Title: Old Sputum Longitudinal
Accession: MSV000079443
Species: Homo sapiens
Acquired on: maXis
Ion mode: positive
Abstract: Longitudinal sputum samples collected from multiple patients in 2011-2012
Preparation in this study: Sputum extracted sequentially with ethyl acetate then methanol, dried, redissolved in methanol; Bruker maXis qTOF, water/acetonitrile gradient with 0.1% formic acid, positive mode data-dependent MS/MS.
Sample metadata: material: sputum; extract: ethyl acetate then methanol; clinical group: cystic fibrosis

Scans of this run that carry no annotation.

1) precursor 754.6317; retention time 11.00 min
(184.0682,27)
(209.0747,18)
(253.0670,100)
(271.0775,22)
(281.0463,21)
(299.0619,23)
(300.0574,17)
(359.0229,16)
(710.3779,22)
(711.3732,39)

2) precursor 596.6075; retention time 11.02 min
(239.0912,38)
(281.0495,30)
(283.2590,30)
(311.2887,100)
(312.3234,65)
(313.3271,21)
(340.3595,30)
(355.0637,22)
(361.1979,23)
(594.5781,24)

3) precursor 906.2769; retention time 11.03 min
(221.0761,39)
(239.0882,90)
(281.0469,38)
(299.0615,35)
(300.0599,48)
(355.0701,100)
(356.0636,39)
(429.0882,91)
(430.0899,55)
(431.0824,43)

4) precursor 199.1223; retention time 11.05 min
(106.0572,39)
(111.0674,44)
(144.0783,42)
(155.0563,50)
(169.0700,92)
(170.0769,60)
(171.0851,83)
(181.0774,41)
(184.0870,50)
(185.1131,100)

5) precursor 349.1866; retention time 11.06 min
(122.0934,64)
(157.1718,65)
(160.0709,74)
(181.0854,62)
(213.2443,100)
(243.1133,52)
(258.1452,59)
(280.9528,46)
(331.8588,65)
(347.2215,74)

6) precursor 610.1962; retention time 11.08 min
(168.0441,39)
(221.1400,40)
(239.0932,60)
(299.0609,43)
(355.0682,100)
(357.0612,78)
(400.9899,40)
(426.8367,37)
(498.3681,38)
(606.7352,47)

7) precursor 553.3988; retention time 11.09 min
(115.9597,9)
(133.0770,15)
(181.0441,10)
(284.3081,10)
(313.1765,100)
(314.1835,29)
(315.1785,13)
(355.0848,10)
(550.6284,38)
(551.6202,15)

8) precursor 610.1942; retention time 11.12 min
(149.0399,13)
(221.0800,24)
(239.0901,48)
(266.9927,14)
(299.0561,26)
(355.0665,100)
(356.0710,35)
(357.0639,23)
(400.9852,17)
(418.9889,21)

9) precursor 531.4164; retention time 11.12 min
(74.8753,48)
(104.9927,100)
(115.9555,57)
(142.9307,53)
(158.9579,95)
(211.0306,59)
(306.2421,50)
(413.0897,59)
(529.0236,51)
(529.4045,52)

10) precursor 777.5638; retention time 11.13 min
(94.9493,26)
(115.8934,27)
(171.1171,28)
(184.0678,69)
(283.0780,50)
(387.2751,42)
(613.3651,49)
(718.5166,32)
(773.3498,30)
(775.5304,100)

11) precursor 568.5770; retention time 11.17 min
(173.0693,29)
(282.2773,29)
(283.2672,28)
(284.2894,61)
(311.2925,38)
(312.3242,43)
(343.1604,33)
(355.2879,28)
(540.4888,27)
(568.5697,100)

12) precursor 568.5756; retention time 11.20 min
(107.9590,32)
(133.0766,32)
(215.1313,35)
(282.2707,38)
(283.2584,57)
(284.2859,100)
(285.2914,37)
(311.2888,61)
(353.1795,35)
(566.4589,35)

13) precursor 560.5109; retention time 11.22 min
(156.9848,95)
(181.0774,78)
(201.1205,92)
(237.1448,70)
(305.1669,79)
(335.3327,92)
(503.3195,92)
(515.3661,84)
(517.0115,100)
(557.4410,78)

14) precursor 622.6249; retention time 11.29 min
(133.0805,57)
(242.2146,54)
(252.2623,56)
(311.2885,100)
(312.2982,80)
(338.3389,75)
(357.3754,63)
(381.2376,54)
(467.7934,60)
(489.2786,62)

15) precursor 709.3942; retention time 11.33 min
(163.0755,39)
(171.0963,42)
(173.0720,35)
(255.2099,34)
(295.3253,40)
(370.3430,38)
(461.2890,35)
(667.2363,41)
(707.4966,41)
(709.3841,100)

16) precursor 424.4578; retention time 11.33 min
(97.0979,87)
(98.9773,71)
(121.0932,70)
(188.9958,70)
(231.1901,83)
(256.2216,68)
(256.2590,100)
(276.7869,76)
(360.2627,72)
(406.2242,78)

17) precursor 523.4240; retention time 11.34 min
(100.0690,75)
(144.0748,55)
(256.1675,63)
(264.2628,86)
(265.2697,100)
(266.2573,76)
(310.2837,54)
(407.2112,57)
(415.0655,63)
(521.4276,59)

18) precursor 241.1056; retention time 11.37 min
(160.0936,38)
(183.0829,33)
(193.0683,36)
(199.1136,38)
(209.1039,36)
(210.1210,55)
(211.1178,36)
(224.1224,100)
(224.1534,41)
(239.1498,49)

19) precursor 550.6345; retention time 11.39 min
(133.0874,21)
(144.0627,23)
(197.9701,21)
(263.1960,24)
(305.1566,20)
(308.1284,21)
(313.1794,100)
(313.3539,28)
(548.6173,23)
(550.6263,99)

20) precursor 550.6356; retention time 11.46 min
(168.1010,15)
(181.9433,15)
(195.9987,13)
(263.1935,22)
(281.0463,11)
(286.3106,11)
(313.1767,100)
(313.2448,11)
(314.1822,21)
(323.1389,15)

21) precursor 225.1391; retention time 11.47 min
(144.0842,73)
(151.1348,63)
(179.0644,53)
(194.0926,52)
(195.0994,53)
(198.0933,53)
(198.1192,53)
(208.1100,100)
(209.1158,90)
(210.1101,74)

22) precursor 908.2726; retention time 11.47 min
(223.1537,28)
(239.0913,29)
(295.0970,37)
(298.0918,35)
(355.0709,100)
(356.0667,74)
(357.0656,75)
(429.0858,85)
(430.0916,60)
(431.0776,60)

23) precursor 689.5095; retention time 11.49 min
(114.1222,56)
(134.0856,59)
(230.1440,54)
(263.2364,71)
(283.2582,53)
(422.2330,53)
(489.7887,62)
(621.9572,54)
(685.4106,100)
(686.4276,69)

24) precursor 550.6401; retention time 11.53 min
(176.9857,16)
(235.1298,16)
(312.0729,18)
(313.1776,100)
(314.1796,17)
(351.1664,18)
(355.2945,19)
(375.1975,22)
(472.7762,18)
(473.9925,27)

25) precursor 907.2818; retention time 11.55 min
(239.0898,47)
(295.0950,20)
(299.0558,34)
(300.0605,24)
(355.0652,39)
(356.0637,29)
(357.0654,23)
(429.0903,100)
(431.0843,20)
(432.0868,30)

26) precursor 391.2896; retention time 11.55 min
(127.0452,45)
(149.0143,100)
(160.0860,48)
(170.9920,46)
(207.0922,49)
(223.0198,45)
(266.1693,42)
(305.2329,43)
(333.1248,42)
(371.1699,44)

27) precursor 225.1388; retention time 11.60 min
(98.9535,70)
(151.9922,46)
(167.0708,47)
(169.0713,50)
(170.0798,47)
(183.0852,59)
(209.1163,77)
(210.1129,100)
(212.1251,52)
(223.1251,50)

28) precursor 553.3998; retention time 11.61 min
(257.2511,11)
(263.2013,10)
(284.3043,10)
(313.1769,100)
(314.1778,24)
(315.1816,13)
(363.2973,9)
(550.6223,20)
(550.6930,9)
(551.6262,13)

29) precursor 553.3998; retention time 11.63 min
(122.0913,11)
(178.1099,11)
(241.2155,12)
(297.2290,18)
(309.9960,12)
(313.1767,100)
(314.1765,26)
(550.6271,41)
(551.6256,27)
(553.3921,40)

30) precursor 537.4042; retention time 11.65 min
(176.1295,51)
(194.0956,67)
(205.1389,56)
(256.2600,51)
(266.2769,67)
(284.2954,83)
(331.1675,55)
(353.2583,60)
(489.4687,66)
(522.5299,100)

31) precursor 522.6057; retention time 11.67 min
(53.0698,93)
(124.8794,84)
(128.9542,93)
(287.2071,86)
(333.2344,100)
(384.7775,98)
(409.2092,93)
(460.8192,91)
(502.5128,86)
(519.3447,97)

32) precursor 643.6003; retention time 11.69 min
(137.0048,43)
(152.9976,67)
(175.0539,37)
(186.1242,38)
(284.2644,41)
(373.2881,37)
(391.3031,100)
(447.2454,39)
(587.9002,43)
(640.6212,50)

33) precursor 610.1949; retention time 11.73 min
(149.0383,12)
(221.0815,10)
(239.0922,26)
(240.0921,13)
(281.0470,20)
(285.0078,15)
(299.0588,19)
(355.0672,100)
(356.0681,36)
(357.0727,25)

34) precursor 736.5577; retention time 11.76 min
(118.9546,52)
(173.0953,51)
(179.1042,68)
(186.0749,56)
(193.0765,52)
(253.1508,52)
(521.2903,57)
(552.3184,52)
(663.4793,100)
(664.4505,97)

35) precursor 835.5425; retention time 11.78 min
(170.0924,12)
(172.1057,16)
(173.0726,100)
(173.1009,8)
(174.0737,9)
(175.1167,48)
(176.1334,12)
(355.0713,14)
(356.0659,9)
(357.0663,10)

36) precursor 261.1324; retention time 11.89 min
(138.0843,35)
(156.9773,45)
(159.1109,38)
(175.0563,45)
(244.1040,42)
(246.0944,36)
(246.1162,35)
(248.1272,34)
(259.1788,35)
(261.1301,100)

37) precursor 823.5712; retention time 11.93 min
(146.0706,18)
(156.9821,14)
(158.0883,20)
(161.1026,100)
(162.1022,19)
(162.1191,13)
(163.1258,13)
(184.0647,22)
(351.1178,14)
(821.7120,14)

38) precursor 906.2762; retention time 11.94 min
(221.0813,24)
(239.0883,35)
(241.1004,38)
(297.0972,20)
(299.0558,18)
(355.0660,100)
(359.0221,23)
(429.0856,91)
(430.0872,19)
(431.0829,34)

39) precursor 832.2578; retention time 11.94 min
(239.0868,30)
(281.0507,65)
(299.0595,95)
(355.0652,100)
(356.0720,49)
(357.0694,48)
(417.0283,28)
(429.0883,51)
(503.1081,47)
(505.1088,43)

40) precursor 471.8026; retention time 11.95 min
(85.0121,80)
(98.0902,77)
(116.0482,100)
(128.1484,75)
(236.9881,80)
(265.9514,71)
(316.1664,89)
(426.7991,83)
(440.0780,97)
(469.3845,92)

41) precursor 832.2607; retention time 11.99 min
(221.0798,20)
(239.0883,39)
(281.0529,29)
(299.0594,53)
(355.0670,100)
(356.0662,33)
(357.0729,22)
(359.0250,37)
(369.1180,24)
(429.0901,29)

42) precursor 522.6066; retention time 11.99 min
(123.0979,18)
(133.0803,18)
(233.1449,21)
(237.0128,18)
(266.0972,18)
(385.1747,18)
(454.0567,22)
(477.2336,20)
(507.3352,19)
(522.5989,100)

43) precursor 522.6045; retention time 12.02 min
(122.0955,27)
(158.0359,17)
(173.0769,23)
(271.1454,18)
(278.1351,19)
(419.3070,22)
(467.2639,18)
(496.8235,22)
(505.4727,19)
(522.5990,100)

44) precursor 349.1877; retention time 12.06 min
(120.0794,86)
(134.9763,94)
(135.0873,63)
(172.0919,66)
(199.9065,68)
(260.0606,100)
(331.2796,65)
(346.3520,85)
(347.1781,85)
(347.3487,78)

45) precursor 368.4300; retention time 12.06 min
(216.9532,52)
(231.1719,67)
(255.2385,100)
(292.2256,73)
(308.2858,80)
(309.1353,88)
(324.3253,50)
(325.3244,52)
(348.2280,68)
(366.3185,58)

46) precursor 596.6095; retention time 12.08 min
(142.9331,12)
(238.1391,12)
(283.2581,17)
(301.0730,12)
(311.2906,22)
(312.3209,100)
(313.3242,30)
(340.3541,26)
(350.7199,16)
(403.0066,13)

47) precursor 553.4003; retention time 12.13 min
(207.0209,17)
(263.1914,12)
(294.2356,12)
(299.0608,11)
(313.1775,100)
(314.1778,15)
(315.1635,10)
(343.1934,11)
(450.2164,10)
(550.6229,45)

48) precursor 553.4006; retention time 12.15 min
(263.1884,18)
(299.0533,27)
(313.1783,100)
(314.1784,69)
(315.1762,26)
(355.2200,18)
(461.3399,20)
(528.0217,20)
(550.3383,21)
(550.6216,47)

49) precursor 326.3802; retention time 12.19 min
(135.0432,93)
(151.9628,59)
(186.2109,58)
(215.8907,100)
(232.1438,86)
(233.8932,77)
(282.3152,64)
(317.7541,67)
(324.1698,72)
(324.2307,61)

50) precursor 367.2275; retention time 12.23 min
(129.9817,100)
(195.8759,74)
(197.9643,77)
(199.1417,77)
(217.1199,75)
(247.1283,77)
(267.1626,86)
(292.1502,88)
(324.3323,71)
(351.1627,75)

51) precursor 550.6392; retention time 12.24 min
(106.0856,21)
(158.0681,22)
(236.1311,20)
(247.1591,20)
(284.2934,19)
(313.1768,100)
(314.1760,23)
(355.0676,23)
(357.0925,20)
(531.3718,23)

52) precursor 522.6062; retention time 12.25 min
(98.9967,67)
(127.0673,56)
(241.1068,89)
(251.2010,72)
(327.9733,100)
(395.4839,61)
(411.2868,57)
(496.2331,75)
(497.9408,69)
(520.3495,85)

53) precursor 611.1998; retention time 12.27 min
(133.0831,38)
(158.0832,36)
(167.0534,40)
(177.1046,45)
(266.9896,53)
(281.0523,63)
(299.0604,100)
(311.2839,38)
(355.0692,95)
(609.3320,51)

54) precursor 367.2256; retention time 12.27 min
(123.1110,82)
(200.1957,79)
(257.0080,74)
(267.1564,67)
(281.2257,87)
(289.1683,95)
(321.1170,92)
(324.3178,100)
(325.3234,79)
(352.3900,84)

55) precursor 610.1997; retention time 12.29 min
(193.1316,28)
(215.1395,26)
(219.7986,28)
(239.0905,100)
(266.9983,29)
(299.0577,41)
(311.2938,27)
(355.0632,89)
(356.0689,31)
(357.0610,46)

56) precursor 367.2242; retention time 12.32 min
(137.0502,84)
(157.0143,84)
(161.1245,84)
(203.0631,77)
(251.0813,89)
(263.2232,66)
(324.3215,100)
(324.3587,84)
(350.1810,77)
(365.2252,77)

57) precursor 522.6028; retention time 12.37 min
(146.9981,19)
(238.1093,29)
(277.1708,25)
(293.7920,19)
(353.9762,19)
(388.8583,20)
(424.1614,25)
(520.3693,32)
(520.5716,20)
(522.5955,100)

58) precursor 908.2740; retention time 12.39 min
(239.0905,34)
(240.0961,20)
(295.1051,25)
(299.0525,20)
(355.0668,100)
(356.0684,56)
(357.0675,56)
(369.1187,24)
(429.0875,76)
(430.0881,51)

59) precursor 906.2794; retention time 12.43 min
(221.0795,52)
(239.0897,50)
(281.0487,21)
(299.0557,30)
(300.0564,24)
(355.0648,93)
(356.0637,60)
(357.0667,23)
(429.0868,100)
(430.0870,46)

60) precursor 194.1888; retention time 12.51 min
(114.8418,66)
(122.0077,66)
(125.0348,57)
(139.1243,51)
(149.1105,64)
(150.1219,100)
(151.0883,55)
(164.1059,55)
(177.1525,54)
(179.0563,66)

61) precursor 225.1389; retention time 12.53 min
(98.9534,42)
(119.0632,35)
(144.0770,33)
(168.1009,35)
(194.0953,34)
(197.1038,36)
(207.0837,34)
(208.1030,57)
(209.1113,54)
(210.1087,100)

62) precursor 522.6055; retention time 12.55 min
(102.0849,84)
(112.0528,100)
(163.9960,91)
(254.0566,92)
(255.2345,97)
(283.2780,95)
(283.3450,77)
(344.9711,89)
(472.9357,73)
(520.4527,86)

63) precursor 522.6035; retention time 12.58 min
(163.1031,21)
(173.9653,18)
(213.0436,21)
(255.2410,18)
(394.2115,22)
(403.3132,23)
(405.9666,24)
(408.2426,20)
(438.9771,19)
(522.5967,100)

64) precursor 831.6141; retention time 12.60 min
(130.0454,37)
(221.0840,44)
(239.0905,53)
(281.0439,47)
(299.0573,41)
(309.1875,31)
(354.9201,32)
(355.0673,100)
(356.0698,49)
(429.0926,57)

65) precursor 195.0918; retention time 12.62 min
(110.0926,17)
(134.0966,22)
(136.1076,20)
(150.1215,49)
(166.1155,19)
(177.0495,20)
(179.0553,19)
(182.0747,28)
(193.0740,30)
(195.0882,100)

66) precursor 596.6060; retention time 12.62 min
(133.0813,26)
(158.0887,24)
(295.0894,18)
(311.2897,45)
(312.3232,29)
(313.3308,28)
(341.3456,20)
(395.4102,18)
(413.2717,17)
(596.5978,100)

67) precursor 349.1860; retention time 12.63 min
(121.0187,57)
(129.9865,81)
(205.1558,81)
(215.1605,86)
(253.1417,84)
(297.1367,100)
(299.1119,65)
(322.1634,87)
(327.1175,60)
(347.1632,70)

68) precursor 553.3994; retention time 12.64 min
(73.0035,23)
(160.9872,18)
(195.1165,23)
(197.1171,21)
(207.0406,18)
(298.3549,18)
(313.1769,100)
(341.1724,22)
(550.6245,30)
(551.6312,26)

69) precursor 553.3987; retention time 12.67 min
(164.9836,21)
(220.1261,25)
(313.1750,100)
(315.1757,24)
(459.3028,27)
(472.3605,21)
(506.8326,27)
(550.6199,45)
(550.6613,25)
(551.6256,33)

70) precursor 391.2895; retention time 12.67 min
(126.9575,100)
(168.0903,63)
(254.1201,65)
(278.1514,98)
(292.2111,86)
(305.9384,63)
(309.2288,70)
(348.0785,78)
(389.2377,54)
(389.2587,67)

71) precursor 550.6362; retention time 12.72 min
(161.0721,30)
(177.1132,31)
(239.1531,28)
(264.0156,29)
(283.1753,30)
(303.0683,32)
(313.1795,100)
(332.2001,30)
(532.5074,32)
(548.1987,29)

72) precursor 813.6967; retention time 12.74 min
(115.0720,32)
(123.0955,31)
(184.0686,100)
(207.9952,60)
(259.1654,32)
(266.1396,28)
(267.0752,28)
(337.2657,29)
(377.3274,31)
(811.0870,31)

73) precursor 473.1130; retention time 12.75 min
(160.1109,48)
(172.1114,100)
(173.1160,72)
(222.0815,66)
(309.1727,57)
(335.1062,68)
(429.9656,49)
(459.2728,60)
(471.3203,85)
(471.3605,67)

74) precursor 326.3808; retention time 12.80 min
(186.2215,79)
(187.2200,100)
(210.1180,63)
(219.8549,53)
(229.1643,61)
(274.1645,46)
(283.3153,50)
(295.1231,60)
(312.1623,54)
(318.8682,60)

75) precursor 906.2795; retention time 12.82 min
(239.0908,44)
(239.1102,19)
(240.0965,25)
(299.0601,55)
(355.0678,59)
(356.0671,22)
(429.0833,100)
(430.0828,45)
(432.1027,20)
(835.6754,21)

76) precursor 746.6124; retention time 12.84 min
(151.1420,15)
(164.1033,15)
(177.1101,13)
(184.0697,100)
(185.0694,23)
(336.1948,13)
(399.3516,13)
(605.3636,13)
(662.4539,13)
(744.6126,13)

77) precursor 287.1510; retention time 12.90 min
(118.9571,77)
(119.0808,89)
(168.1322,89)
(173.0067,70)
(175.0594,100)
(192.8697,98)
(228.8848,79)
(257.1781,74)
(270.1184,75)
(285.1264,75)

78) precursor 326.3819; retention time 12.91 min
(98.9754,19)
(123.1093,25)
(175.1487,23)
(191.2401,18)
(211.1291,18)
(233.0605,19)
(307.1587,19)
(324.1666,28)
(324.2024,18)
(326.3785,100)

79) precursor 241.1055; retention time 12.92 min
(171.1015,33)
(177.8632,39)
(197.1065,51)
(199.1184,35)
(211.1154,34)
(212.1014,35)
(223.1150,50)
(224.1263,95)
(226.1545,35)
(239.1504,100)

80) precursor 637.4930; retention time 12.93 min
(134.0924,32)
(177.1025,22)
(244.1260,26)
(252.9899,23)
(255.2258,24)
(313.1779,100)
(347.2907,32)
(397.2679,80)
(630.9368,27)
(635.5642,38)

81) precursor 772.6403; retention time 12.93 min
(118.0863,13)
(123.0363,14)
(133.0806,14)
(146.1479,13)
(147.9550,15)
(184.0684,100)
(209.1303,12)
(230.1446,13)
(259.1631,13)
(281.1032,14)

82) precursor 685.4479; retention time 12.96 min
(193.1318,24)
(266.1595,22)
(304.9653,21)
(355.0691,42)
(361.0198,20)
(419.3399,20)
(430.0922,24)
(542.9420,22)
(620.5329,24)
(685.4422,100)

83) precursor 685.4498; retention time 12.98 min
(194.1367,52)
(218.1736,43)
(239.0943,54)
(240.0888,69)
(355.0672,55)
(359.0249,44)
(373.0925,45)
(429.0869,46)
(430.0899,100)
(619.5256,60)

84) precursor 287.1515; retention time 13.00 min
(113.0516,49)
(145.9677,38)
(189.0782,49)
(203.1603,47)
(204.8568,47)
(228.1329,47)
(254.1178,35)
(256.1064,47)
(267.1769,37)
(274.1394,100)

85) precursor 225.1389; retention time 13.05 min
(114.9508,25)
(116.9626,43)
(181.0754,28)
(196.1049,27)
(197.1108,48)
(198.1098,27)
(206.0918,28)
(209.1084,27)
(210.1136,100)
(211.1188,41)

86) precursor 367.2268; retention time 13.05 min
(122.0915,65)
(167.0298,62)
(172.0685,51)
(241.1295,52)
(246.1135,45)
(251.0760,48)
(267.1640,44)
(324.3239,100)
(351.1783,62)
(365.3510,42)

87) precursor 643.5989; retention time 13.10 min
(152.9984,63)
(157.0971,37)
(373.2891,45)
(391.3015,100)
(399.2677,52)
(407.3013,53)
(436.0151,37)
(640.4899,78)
(640.6167,69)
(641.4930,50)

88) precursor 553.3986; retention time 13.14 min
(97.0252,36)
(115.0850,39)
(147.0777,38)
(177.0175,41)
(312.8011,44)
(313.1882,100)
(333.1358,35)
(353.1193,36)
(493.2605,37)
(550.6281,77)

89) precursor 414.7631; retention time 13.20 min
(195.9575,59)
(213.9718,37)
(295.1895,36)
(313.2033,75)
(337.1994,54)
(339.2194,100)
(355.2088,35)
(359.2405,33)
(404.2982,35)
(412.3027,50)

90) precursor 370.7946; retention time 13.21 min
(168.1009,46)
(178.9605,50)
(186.9157,47)
(214.9152,53)
(232.9263,69)
(295.3694,48)
(315.1843,53)
(350.2680,100)
(351.2910,84)
(368.4213,74)

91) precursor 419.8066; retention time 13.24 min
(261.0239,46)
(291.8514,46)
(319.1849,49)
(337.2017,100)
(339.2191,100)
(346.8369,49)
(357.2268,66)
(359.2737,47)
(390.7201,51)
(413.4050,47)

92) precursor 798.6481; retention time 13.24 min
(146.9740,13)
(184.0690,100)
(185.0737,26)
(250.9370,15)
(351.2303,12)
(402.8825,13)
(613.2072,16)
(752.3099,13)
(775.6749,14)
(776.6504,13)

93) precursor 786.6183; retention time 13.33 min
(141.1216,13)
(184.0672,58)
(207.0409,11)
(339.2959,19)
(476.3612,18)
(507.5825,11)
(565.2852,10)
(603.5333,14)
(605.5488,100)
(684.8171,13)

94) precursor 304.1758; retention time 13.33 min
(113.0530,100)
(121.0055,75)
(136.9738,39)
(140.8900,36)
(152.9958,43)
(162.9129,41)
(171.0078,36)
(176.9383,47)
(232.8659,49)
(295.1850,38)

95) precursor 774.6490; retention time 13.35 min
(133.0806,17)
(184.0686,100)
(399.2094,13)
(523.2054,13)
(589.5531,12)
(591.5235,12)
(615.3772,12)
(650.8611,15)
(707.8270,16)
(772.6133,18)

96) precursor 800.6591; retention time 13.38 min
(184.0686,100)
(225.9654,27)
(379.8216,23)
(414.1946,31)
(471.3508,38)
(671.7295,28)
(691.3463,31)
(700.9998,32)
(701.5740,25)
(729.6899,23)

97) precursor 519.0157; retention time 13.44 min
(195.0889,62)
(323.0101,62)
(329.2112,74)
(344.1558,76)
(426.8741,62)
(444.3045,62)
(474.0840,78)
(481.9615,70)
(508.0082,100)
(509.9966,67)

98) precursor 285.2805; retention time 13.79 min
(90.9785,46)
(104.0729,51)
(113.0557,100)
(133.0438,43)
(174.8984,43)
(174.9511,53)
(210.1298,50)
(221.8568,56)
(259.1853,58)
(276.9258,62)
